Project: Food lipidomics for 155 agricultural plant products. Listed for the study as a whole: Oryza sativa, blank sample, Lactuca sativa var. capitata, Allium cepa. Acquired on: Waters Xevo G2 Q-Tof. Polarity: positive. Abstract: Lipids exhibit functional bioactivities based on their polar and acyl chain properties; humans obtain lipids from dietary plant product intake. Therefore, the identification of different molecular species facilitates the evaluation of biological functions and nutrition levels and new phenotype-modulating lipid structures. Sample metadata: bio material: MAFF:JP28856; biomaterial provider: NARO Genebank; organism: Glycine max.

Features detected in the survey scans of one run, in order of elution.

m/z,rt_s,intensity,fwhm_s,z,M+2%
209.115,756,6.9e2,2,-,-
116.109,756,6.6e2,2,-,-
207.157,756,8.2e2,1,-,-
157.085,756,6.8e2,4,-,-
197.116,756,5.7e2,2,-,-
188.961,756,9.6e2,2,-,-
421.310,756,8.9e2,2,-,-
690.498,756,5.8e2,2,-,-
444.402,757,8.5e2,4,-,-
449.320,757,8.3e2,1,-,-
1018.985,757,7.6e2,3,-,-
714.496,757,5.8e2,4,-,-
171.105,757,5.8e2,4,-,-
244.158,757,5.7e2,2,-,-
239.165,757,8.3e2,1,-,-
187.131,757,5.9e2,3,-,-
151.095,757,7.3e2,2,-,-
117.091,757,6.9e2,7,-,-
128.109,757,6.2e2,1,-,-
427.382,757,1.5e3,2,-,-
399.346,757,1.5e3,4,-,-
898.790,758,1.2e3,2,-,-
267.118,758,7.4e2,2,-,-
153.091,758,6.0e2,2,-,-
223.151,758,6.3e2,2,-,-
114.093,758,6.1e2,7,-,-
371.314,758,9.4e2,3,-,-
123.933,758,5.8e2,3,-,-
898.758,759,1.3e3,2,-,-
873.772,759,5.6e2,2,-,-
201.111,759,8.4e2,3,-,-
167.106,759,8.3e2,3,-,-
229.147,759,6.6e2,4,-,-
327.009,760,8.1e2,2,-,-
898.792,760,1.3e3,2,-,-
183.101,760,9.0e2,2,-,-
279.159,760,1.7e3,14,-,-
427.373,760,1.6e3,4,-,-
151.098,760,1.0e3,6,-,-
213.113,760,6.8e2,4,-,-
872.754,760,6.1e2,4,-,-
227.126,760,1.3e3,4,-,-
102.091,760,9.2e2,1,-,-
205.086,760,8.4e2,3,-,-
207.161,760,6.1e2,2,-,-
241.147,760,5.6e2,1,-,-
188.962,761,1.4e3,2,-,-
309.225,761,6.3e2,4,-,-
420.316,761,1.3e3,5,-,-
876.794,761,9.0e2,4,-,-
239.125,761,8.9e2,2,-,-
167.102,761,5.8e2,2,-,-
251.184,761,1.6e3,6,-,-
901.796,761,6.4e2,4,-,-
201.113,761,6.4e2,2,-,-
899.788,761,5.9e2,1,-,-
413.264,762,8.0e2,4,-,-
195.130,762,5.7e2,2,-,-
129.105,762,1.2e3,7,-,-
139.044,762,7.2e2,1,-,-
392.287,762,1.8e3,2,-,-
898.780,763,1.6e3,5,-,-
900.788,763,1.3e3,2,-,-
896.757,763,1.1e3,2,-,-
872.769,763,1.1e3,4,-,-
874.794,763,8.8e2,3,1,-
714.508,763,7.6e2,7,-,-
897.778,763,8.7e2,1,-,-
902.824,763,7.9e2,2,1,-
255.120,763,6.0e2,2,-,-
167.105,763,6.3e2,3,-,-
115.075,763,5.6e2,1,-,-
147.934,764,1.6e3,3,-,-
211.134,764,1.1e3,9,-,-
157.086,764,6.4e2,3,-,-
293.203,764,7.3e2,2,-,-
441.291,764,7.4e2,2,-,-
151.102,764,6.7e2,3,-,-
244.154,764,6.6e2,4,-,-
171.151,765,1.0e3,5,-,-
155.109,765,9.9e2,3,-,-
195.101,765,6.8e2,3,-,-
199.169,765,6.6e2,2,-,-
155.104,765,6.3e2,4,-,-
119.089,765,5.7e2,2,-,-
392.296,765,1.1e3,3,-,-
123.082,766,7.7e2,1,-,-
253.143,766,7.4e2,3,-,-
239.164,766,5.9e2,2,-,-
227.129,766,1.2e3,7,1,-
897.771,766,8.1e2,2,-,-
245.135,766,5.6e2,4,-,-
213.121,766,6.2e2,2,-,-
399.342,766,5.6e2,1,-,-
201.111,766,5.6e2,4,-,-
900.795,767,9.8e2,3,-,-
111.093,767,6.1e2,2,-,-
114.092,767,5.6e2,2,-,-
181.087,767,5.9e2,2,-,-
171.148,767,9.3e2,2,-,-
427.380,767,6.9e2,3,-,-
103.113,767,9.1e2,7,-,-
209.119,767,5.7e2,4,-,-
295.191,768,7.8e2,1,-,-
205.083,768,1.4e3,1,-,-
153.090,768,7.5e2,5,-,-
190.954,768,1.0e3,3,-,-
241.137,768,7.8e2,2,-,-
139.050,768,7.2e2,7,-,-
123.932,768,5.8e2,2,-,-
309.219,768,5.6e2,3,-,-
228.197,768,1.9e3,11,1,-
285.166,768,6.1e2,2,-,-
163.135,769,8.7e2,4,-,-
714.498,769,7.9e2,3,-,-
225.113,769,6.9e2,6,-,-
226.182,769,6.4e2,2,-,-
171.103,769,6.2e2,2,-,-
185.089,769,5.8e2,1,-,-
875.784,769,1.4e3,2,1,-
874.780,769,9.8e2,2,-,-
157.081,769,9.0e2,1,-,-
894.710,769,6.9e2,2,-,-
267.120,769,6.3e2,2,-,-
901.793,769,5.6e2,2,-,-
183.105,769,1.2e3,2,-,-
229.144,769,1.0e3,2,-,-
900.804,769,8.2e2,3,-,-
244.157,769,5.9e2,3,-,-
171.099,769,5.6e2,2,-,-
151.098,769,9.6e2,3,-,-
195.126,769,9.0e2,2,-,-
900.777,769,8.3e2,2,-,-
899.786,769,7.9e2,3,-,-
896.761,770,1.2e3,1,-,-
201.115,770,9.1e2,4,-,-
193.144,770,8.2e2,4,-,-
213.118,770,8.0e2,2,-,-
872.768,770,6.4e2,3,1,-
269.141,770,6.2e2,3,-,-
213.111,770,7.9e2,5,-,-
898.763,770,7.4e2,1,-,-
274.166,770,6.1e2,4,-,-
141.093,770,6.5e2,3,-,-
149.932,771,2.1e3,47,-,-
255.125,771,5.8e2,4,-,-
251.179,771,1.2e3,2,-,-
175.119,771,7.6e2,3,-,-
209.120,771,6.6e2,2,-,-
157.089,771,6.6e2,3,-,-
715.509,771,6.3e2,3,-,-
195.124,772,7.0e2,3,-,-
311.152,772,5.7e2,2,-,-
151.098,772,8.6e2,1,-,-
195.137,772,5.9e2,2,-,-
260.150,772,8.3e2,6,-,-
185.083,772,7.4e2,2,-,-
269.134,772,6.7e2,1,-,-
244.155,772,5.9e2,2,-,-
251.184,772,1.2e3,3,-,-
129.102,772,1.1e3,10,-,-
139.050,772,7.0e2,3,-,-
896.737,772,6.8e2,2,-,-
253.141,773,1.1e3,1,-,-
205.090,773,5.9e2,2,-,-
246.171,773,5.6e2,4,-,-
898.794,773,7.2e2,2,-,-
896.767,773,9.6e2,2,-,-
898.776,773,9.1e2,2,-,-
690.502,773,6.1e2,4,-,-
902.803,773,5.6e2,4,-,-
229.145,774,8.9e2,3,-,-
285.172,774,5.8e2,4,-,-
211.135,774,1.4e3,10,-,-
139.053,774,9.2e2,1,-,-
234.133,774,6.9e2,2,-,-
223.131,774,6.7e2,3,-,-
782.573,774,5.8e2,3,-,-
151.097,774,7.1e2,3,-,-
111.082,775,9.3e2,3,-,-
170.128,775,1.4e3,3,-,-
211.097,775,7.7e2,9,-,-
419.313,775,7.0e2,2,-,-
229.141,775,1.4e3,3,-,-
155.108,775,9.7e2,9,-,-
171.103,775,8.3e2,7,-,-
157.088,775,7.5e2,4,-,-
133.095,775,7.4e2,2,-,-
153.091,775,5.7e2,3,-,-
205.075,775,5.6e2,2,-,-
146.978,776,9.9e2,6,-,-
141.094,776,7.1e2,5,-,-
269.138,777,9.0e2,4,-,-
156.076,777,8.4e2,8,-,-
188.963,777,1.2e3,3,-,-
213.148,777,8.3e2,20,-,-
265.144,777,6.0e2,3,-,-
279.160,778,1.1e3,6,-,-
295.146,778,7.0e2,2,-,-
237.149,778,6.0e2,2,-,-
